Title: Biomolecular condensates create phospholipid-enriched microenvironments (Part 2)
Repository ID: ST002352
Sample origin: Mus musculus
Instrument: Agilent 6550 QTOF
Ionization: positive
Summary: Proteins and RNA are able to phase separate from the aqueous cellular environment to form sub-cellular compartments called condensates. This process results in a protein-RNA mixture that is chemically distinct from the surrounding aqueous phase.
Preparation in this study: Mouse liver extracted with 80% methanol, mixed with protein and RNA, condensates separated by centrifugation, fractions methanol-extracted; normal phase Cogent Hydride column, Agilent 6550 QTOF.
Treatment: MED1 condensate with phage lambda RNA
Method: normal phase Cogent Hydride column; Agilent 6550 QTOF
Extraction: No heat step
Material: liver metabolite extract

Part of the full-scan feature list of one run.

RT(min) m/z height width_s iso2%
0.94 509.5 1.1e4 32 -
0.94 331.2 9.6e3 18 -
0.94 283.2 9.6e3 41 -
0.94 451.4 9.5e3 22 -
0.94 265.1 9.0e3 28 -
0.94 352.2 8.5e3 10 -
0.94 249.2 8.4e3 26 -
0.94 363.3 8.3e3 6 -
0.94 157.1 8.3e3 12 -
0.94 254.2 8.1e3 24 -
0.94 451.4 7.7e3 25 -
0.96 286.2 3.4e4 14 -
0.96 316.3 3.3e4 6 -
0.96 167.1 2.8e4 27 -
0.96 381.3 2.7e4 43 -
0.96 414.4 2.4e4 37 -
0.96 399.3 2.1e4 10 -
0.96 425.4 1.9e4 42 -
0.96 510.5 1.4e4 10 -
0.96 344.2 1.2e4 35 -
0.96 456.4 1.2e4 50 -
0.96 331.2 1.2e4 7 -
0.96 351.3 1.1e4 42 -
0.96 221.2 1.1e4 23 -
0.96 277.2 1.1e4 31 -
0.96 135.1 1.0e4 28 -
0.96 281.1 1.0e4 38 -
0.97 526.4 2.6e4 42 -
0.97 540.4 2.5e4 7 -
0.97 295.2 2.4e4 23 -
0.97 311.2 2.0e4 42 -
0.97 413.4 2.0e4 21 -
0.97 256.2 1.8e4 28 -
0.97 469.4 1.4e4 17 -
0.97 440.4 1.3e4 26 -
0.97 481.5 1.3e4 16 -
0.97 386.4 8.9e3 7 -
0.97 226.2 8.3e3 28 -
0.99 239.2 3.6e4 42 -
0.99 566.4 3.6e4 6 -
0.99 903.4 3.4e4 11 -
0.99 582.3 3.1e4 6 -
0.99 556.4 3.0e4 5 -
0.99 253.2 2.9e4 42 -
0.99 518.3 2.5e4 7 -
0.99 434.2 2.4e4 7 -
0.99 270.2 2.4e4 5 -
0.99 496.4 2.3e4 21 -
0.99 570.5 2.1e4 39 -
0.99 377.2 2.1e4 6 -
0.99 584.5 1.8e4 7 -
0.99 431.2 1.5e4 7 -
0.99 423.4 1.3e4 43 -
0.99 379.3 9.1e3 22 -
0.99 418.2 9.1e3 38 -
0.99 537.5 7.7e3 8 -
1.01 344.3 3.4e4 30 -
1.01 600.5 1.7e4 12 -
1.01 270.2 1.6e4 38 -
1.01 361.2 1.5e4 17 -
1.01 614.5 1.4e4 48 -
1.01 235.2 1.1e4 37 -
1.01 365.3 1.0e4 31 -
1.01 319.2 8.6e3 28 -
1.02 498.3 2.9e4 11 -
1.02 480.3 2.2e4 6 -
1.02 466.3 2.2e4 5 -
1.02 428.4 1.9e4 15 -
1.02 417.3 1.1e4 13 -
1.02 401.3 9.4e3 26 -
1.04 433.2 1.8e4 41 -
1.04 326.2 1.0e4 42 -
1.06 426.4 1.6e4 38 -
1.06 650.1 1.5e4 15 -
1.06 100.1 1.4e4 43 -
1.06 186.1 1.3e4 18 -
1.07 379.2 2.5e4 10 -
1.07 515.3 1.9e4 7 -
1.07 901.2 1.5e4 8 -
1.07 207.1 1.3e4 26 -
1.07 166.1 1.3e4 43 -
1.07 151.1 1.2e4 42 -
1.07 662.1 9.7e3 7 -
1.09 265.2 2.0e4 15 -
1.09 241.1 1.8e4 42 -
1.09 372.2 1.6e4 43 -
1.11 258.2 2.8e4 41 -
1.11 458.4 1.4e4 43 -
1.11 223.1 1.2e4 36 -
1.12 260.2 3.5e4 41 -
1.12 272.2 3.4e4 39 -
1.12 197.1 2.7e4 42 -
1.12 270.2 2.7e4 13 -
1.12 315.2 2.4e4 42 -
1.12 531.3 2.3e4 7 -
1.12 905.5 2.1e4 5 -
1.12 242.2 1.6e4 43 -
1.12 139.1 1.5e4 36 -
1.12 831.5 1.3e4 4 -
1.12 358.3 1.2e4 30 -
1.12 201.2 1.2e4 24 -
1.12 495.5 1.1e4 23 -
1.12 1159.6 1.1e4 4 -
1.12 333.2 9.9e3 13 -
1.12 465.4 9.0e3 5 -
1.12 363.3 8.8e3 10 -
1.12 352.2 8.2e3 10 -
1.12 396.4 8.0e3 9 -
1.14 388.3 3.5e4 21 -
1.14 318.2 2.8e4 39 -
1.14 267.2 2.8e4 42 -
1.14 329.2 2.3e4 42 -
1.14 399.3 2.3e4 10 -
1.14 281.2 2.2e4 43 -
1.14 314.2 1.8e4 42 -
1.14 165.1 1.6e4 42 -
1.14 274.2 1.4e4 43 -
1.14 111.1 1.4e4 41 -
1.14 253.1 1.4e4 44 -
1.14 334.2 1.4e4 28 -
1.14 189.1 1.3e4 11 -
1.14 142.1 1.2e4 41 -
1.14 292.2 1.1e4 25 -
1.14 404.3 1.1e4 42 -
1.14 470.4 1.0e4 25 -
1.14 187.1 1.0e4 10 -
1.14 153.1 1.0e4 41 -
1.14 373.3 1.0e4 20 -
1.14 157.1 8.7e3 10 -
1.16 286.2 3.5e4 17 -
1.16 302.2 3.2e4 27 -
1.16 402.3 3.0e4 43 -
1.16 385.3 2.8e4 14 -
1.16 361.3 2.8e4 11 -
1.16 216.2 2.5e4 42 -
1.16 227.1 2.4e4 42 -
1.16 259.2 2.3e4 41 -
1.16 202.1 2.1e4 13 -
1.16 213.1 2.1e4 41 -
1.16 153.1 2.0e4 43 -
1.16 411.3 2.0e4 43 -
1.16 309.3 1.7e4 43 -
1.16 348.2 1.4e4 21 -
1.16 836.5 1.3e4 5 -
1.16 275.2 1.2e4 40 -
1.16 271.2 1.2e4 42 -
1.16 455.4 1.1e4 42 -
1.16 149.1 1.0e4 30 -
1.16 330.2 1.0e4 38 -
1.16 173.1 9.9e3 36 -
1.16 384.4 9.7e3 29 -
1.16 226.2 9.2e3 8 -
1.16 398.4 9.0e3 25 -
1.16 193.2 8.9e3 7 -
1.16 102.1 8.2e3 10 -
1.17 370.3 3.1e4 43 -
1.17 259.2 3.0e4 43 -
1.17 416.2 3.0e4 42 -
1.17 230.2 2.9e4 40 -
1.17 400.3 2.7e4 43 -
1.17 197.2 2.5e4 42 -
1.17 304.2 2.0e4 40 -
1.17 357.3 1.7e4 43 -
1.17 290.2 1.7e4 40 -
1.17 119.1 1.5e4 44 -
1.17 221.1 1.2e4 13 -
1.17 819.5 1.1e4 4 -
1.17 838.6 1.0e4 4 -
1.17 418.3 9.7e3 20 -
1.17 277.2 9.3e3 8 -
1.17 91.1 9.1e3 29 -
1.17 496.5 8.2e3 15 -
1.17 93.1 8.1e3 6 -
1.19 353.3 3.4e4 43 -
1.19 287.2 3.3e4 42 -
1.19 386.3 3.1e4 27 -
1.19 239.2 2.8e4 41 -
1.19 353.3 2.8e4 40 -
1.19 367.3 2.7e4 26 -
1.19 273.2 2.6e4 42 -
1.19 109.1 2.5e4 39 -
1.19 384.3 2.5e4 43 -
1.19 232.2 2.5e4 41 -
1.19 185.1 2.3e4 41 -
1.19 414.4 2.2e4 8 -
1.19 398.4 2.2e4 43 -
1.19 439.4 2.0e4 42 -
1.19 428.4 1.9e4 13 -
1.19 193.1 1.8e4 41 -
1.19 426.4 1.7e4 31 -
1.19 312.3 1.7e4 43 -
1.19 354.2 1.6e4 29 -
1.19 362.3 1.6e4 13 -
1.19 121.1 1.6e4 44 -
1.19 801.5 1.5e4 6 -
1.19 218.1 1.4e4 42 -
1.19 390.3 1.2e4 41 -
1.19 320.2 1.2e4 41 -
1.19 288.2 1.2e4 42 -
1.19 179.1 1.1e4 40 -
